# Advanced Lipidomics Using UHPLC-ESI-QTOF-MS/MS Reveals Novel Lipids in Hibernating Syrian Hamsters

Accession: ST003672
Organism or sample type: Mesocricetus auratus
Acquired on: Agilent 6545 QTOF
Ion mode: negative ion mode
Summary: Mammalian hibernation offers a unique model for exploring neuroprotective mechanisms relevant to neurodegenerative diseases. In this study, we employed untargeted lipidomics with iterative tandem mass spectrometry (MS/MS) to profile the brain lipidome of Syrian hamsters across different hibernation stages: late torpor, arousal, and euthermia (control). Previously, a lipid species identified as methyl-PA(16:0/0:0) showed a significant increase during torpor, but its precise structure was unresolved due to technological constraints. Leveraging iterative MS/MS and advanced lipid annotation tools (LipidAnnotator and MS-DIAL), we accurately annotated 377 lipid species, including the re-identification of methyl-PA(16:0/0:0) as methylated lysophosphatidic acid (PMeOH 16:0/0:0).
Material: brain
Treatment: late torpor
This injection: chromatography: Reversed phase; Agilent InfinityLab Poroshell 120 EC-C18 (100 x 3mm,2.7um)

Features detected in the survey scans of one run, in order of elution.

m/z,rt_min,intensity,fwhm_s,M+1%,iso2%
890.727,11.28,6.2e3,6,57,25
870.758,11.28,5.6e3,6,62,21
1500.075,11.28,3.4e3,5,104,74
130.943,11.28,2.7e3,8,-,-
780.557,11.28,1.7e3,7,55,-
698.491,11.28,1.4e3,8,-,-
631.545,11.28,1.4e3,7,-,-
663.570,11.28,1.4e3,8,-,-
848.529,11.28,1.3e3,9,-,-
830.689,11.28,1.1e3,6,59,-
893.525,11.28,9.7e2,12,-,-
856.742,11.29,7.0e3,6,54,25
876.711,11.29,5.3e3,7,59,24
904.742,11.29,4.3e3,7,58,23
592.528,11.29,2.4e3,7,-,-
1150.084,11.29,1.9e3,3,75,-
1524.075,11.29,1.3e3,4,92,43
632.542,11.29,9.4e2,7,-,-
584.541,11.30,3.8e3,7,52,-
620.361,11.30,1.6e3,5,-,-
650.301,11.30,1.5e3,8,-,-
998.554,11.30,1.3e3,13,47,-
628.320,11.30,1.2e3,8,-,-
644.506,11.30,1.1e3,6,-,-
732.303,11.30,9.1e2,7,-,-
908.644,11.30,8.6e2,10,-,-
646.460,11.31,6.1e3,7,42,-
648.567,11.31,4.6e3,6,-,-
974.558,11.31,1.5e3,12,-,-
638.570,11.31,1.2e3,7,52,-
846.790,11.31,1.2e3,6,68,-
607.540,11.31,1.1e3,6,-,-
930.537,11.31,9.8e2,9,59,-
692.598,11.31,9.4e2,9,-,-
608.555,11.31,8.6e2,6,-,-
996.552,11.32,4.5e3,7,-,-
158.974,11.32,4.3e3,8,21,-
525.467,11.32,2.8e3,8,49,-
1078.555,11.32,2.0e3,8,66,37
568.298,11.32,1.4e3,8,-,-
640.552,11.32,1.2e3,8,52,-
836.538,11.32,9.9e2,13,-,-
710.322,11.32,8.8e2,7,-,-
694.495,11.32,8.5e2,5,-,-
609.545,11.32,8.4e2,7,-,-
644.461,11.33,5.4e3,7,49,-
646.503,11.33,2.5e3,7,49,55
696.576,11.33,1.7e3,7,53,-
684.523,11.33,1.3e3,7,-,-
664.516,11.33,1.2e3,7,-,-
655.569,11.33,1.1e3,7,-,-
776.612,11.33,1.0e3,5,-,-
656.549,11.33,9.7e2,8,-,-
591.532,11.33,9.7e2,5,-,-
593.530,11.33,9.6e2,7,-,-
666.511,11.33,1.4e3,7,-,-
916.654,11.33,9.6e2,12,-,-
665.570,11.34,2.3e3,8,-,-
638.536,11.34,1.3e3,7,-,-
668.546,11.34,9.2e2,6,-,-
183.004,11.34,8.5e2,10,-,-
127.054,11.35,6.2e3,27,-,-
794.569,11.35,4.2e3,6,-,-
635.505,11.35,1.1e3,6,60,-
1145.654,11.35,9.8e2,4,-,-
981.649,11.36,4.3e3,5,62,19
126.057,11.36,1.9e3,12,-,-
802.639,11.36,1.0e3,6,76,-
1022.565,11.36,9.4e2,6,-,-
117.018,11.36,8.9e2,5,-,-
651.475,11.37,2.1e3,6,54,44
593.019,11.37,8.2e2,7,-,-
157.122,11.37,8.0e2,4,-,-
1063.651,11.38,1.7e3,6,70,-
511.016,11.38,1.4e3,8,-,-
941.563,11.38,1.0e3,8,54,-
764.559,11.38,2.9e3,5,-,-
387.025,11.39,2.4e3,10,-,-
859.563,11.39,2.1e3,8,-,-
1148.618,11.39,1.8e3,6,64,-
925.661,11.39,1.6e3,5,51,-
861.484,11.39,1.2e3,5,-,-
757.499,11.39,1.1e3,5,-,-
894.633,11.40,6.6e3,4,53,-
1066.615,11.40,4.9e3,5,62,25
798.561,11.40,1.2e3,6,46,-
482.298,11.40,1.2e3,6,-,-
960.634,11.40,8.8e2,4,-,-
987.610,11.40,8.2e2,3,-,-
843.658,11.41,4.9e3,5,62,17
469.027,11.41,1.6e3,10,-,-
878.565,11.41,1.4e3,6,58,48
1060.643,11.41,1.2e3,5,83,-
1042.638,11.41,9.7e2,3,-,-
960.569,11.41,9.5e2,5,-,-
884.573,11.41,9.1e2,10,-,-
429.013,11.41,8.4e2,9,-,-
127.075,11.41,8.0e2,15,-,-
667.598,11.42,5.1e3,7,39,15
938.653,11.42,3.7e3,5,52,23
